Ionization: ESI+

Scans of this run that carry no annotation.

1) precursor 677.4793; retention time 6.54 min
'677.4810','999';
'674.4388','205';
'673.9286','149';
'675.4573','80';
'673.4467','46';
'227.1274','23';
'177.1128','22';
'89.0595','21';
'133.0836','21';
'307.2669','21';
'674.9343','20';
'674.8923','19';
'675.9108','19';
'659.4130','15';
'401.2123','15';
'199.1302','14';
'221.1378','14';
'669.4379','13'

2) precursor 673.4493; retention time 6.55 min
'673.4494','999';
'671.4344','47';
'89.0599','44';
'670.9603','20';
'307.2629','17';
'127.1489','14';
'217.1269','14';
'375.1983','14';
'175.1144','14';
'655.4269','13';
'245.1377','12';
'401.2201','12';
'483.3012','12';
'635.4529','11';
'670.9002','11';
'637.4078','11';
'215.1268','10';
'227.2023','10'

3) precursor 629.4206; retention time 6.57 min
'629.4213','999';
'89.0608','33';
'627.4014','26';
'199.1329','20';
'133.0878','19';
'232.1325','14';
'177.1141','13';
'591.4239','12';
'626.4444','11';
'99.1184','11';
'221.1368','11';
'331.1770','10';
'626.9305','10';
'199.0972','10';
'596.3947','9';
'377.2109','9';
'85.1006','9';
'269.1659','8'

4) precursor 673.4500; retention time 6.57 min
'673.4485','999';
'671.4229','92';
'89.0612','35';
'199.1358','29';
'637.4218','28';
'670.3965','28';
'177.1116','27';
'636.9270','24';
'406.2434','22';
'639.4302','21';
'670.4337','21';
'215.1256','20';
'670.4725','20';
'131.0703','20';
'635.4608','19';
'657.3738','19';
'87.0459','18';
'201.1290','18'

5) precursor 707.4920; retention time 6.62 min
'707.4916','999';
'705.4265','11';
'89.0596','10';
'133.0870','9';
'704.4468','7';
'704.5312','7';
'703.9470','6';
'703.5367','5';
'184.0748','5'

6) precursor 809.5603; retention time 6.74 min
'809.5593','999';
'806.6104','14';
'805.6232','14';
'184.0755','12';
'805.9993','11';
'807.5008','11';
'807.5293','9';
'805.4561','8';
'133.0847','8';
'805.4878','8';
'307.2624','7';
'347.2592','7';
'806.5207','6';
'161.1179','6';
'277.1234','6';
'626.8684','6';
'806.9996','5';
'804.8849','5'

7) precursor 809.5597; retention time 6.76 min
'809.5590','999';
'806.6177','14';
'805.5225','14';
'184.0717','10';
'805.6037','9';
'806.9818','8';
'807.5458','6';
'805.4554','6';
'806.5051','5'

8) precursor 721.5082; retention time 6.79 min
'721.5068','999';
'719.4435','22';
'89.0618','12';
'133.0859','12';
'183.2110','10';
'184.0720','9';
'719.4928','8';
'177.1107','8';
'718.4620','7';
'717.9529','7';
'259.1605','6';
'718.5054','6';
'271.2597','6';
'87.0468','5'

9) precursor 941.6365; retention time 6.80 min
'941.6368','999';
'937.6835','18';
'938.6821','15';
'939.5723','9';
'938.5955','6';
'937.6160','6';
'89.0610','6';
'939.6261','5';
'939.7051','5'

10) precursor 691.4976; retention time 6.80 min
'691.4966','999';
'687.9420','153';
'688.4432','111';
'688.9446','49';
'689.4498','30';
'687.4391','28';
'133.0857','23';
'89.0599','20';
'688.5397','11';
'177.1126','10';
'307.2658','8';
'227.1289','7';
'117.0936','7';
'689.9496','7';
'665.4312','7';
'121.1020','7';
'283.2572','7';
'689.5443','7'

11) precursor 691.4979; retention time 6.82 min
'691.4958','999';
'687.9433','151';
'688.4440','86';
'688.9445','33';
'133.0853','30';
'687.4362','29';
'689.4478','24';
'689.4770','20';
'89.0604','17';
'283.2656','14';
'177.1141','13';
'688.5526','10';
'227.1259','9';
'397.2191','9';
'271.2730','8';
'457.3103','7';
'85.1045','6';
'673.4066','6'

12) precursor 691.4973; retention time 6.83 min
'691.4962','999';
'687.9401','136';
'688.4434','87';
'688.9445','28';
'283.2661','20';
'689.4716','18';
'687.4338','16';
'688.5528','13';
'133.0853','13';
'89.0599','12';
'688.5131','11';
'221.1382','8';
'177.1135','7';
'687.5281','7';
'279.2257','6';
'265.1589','6';
'87.0458','6';
'441.2682','5'
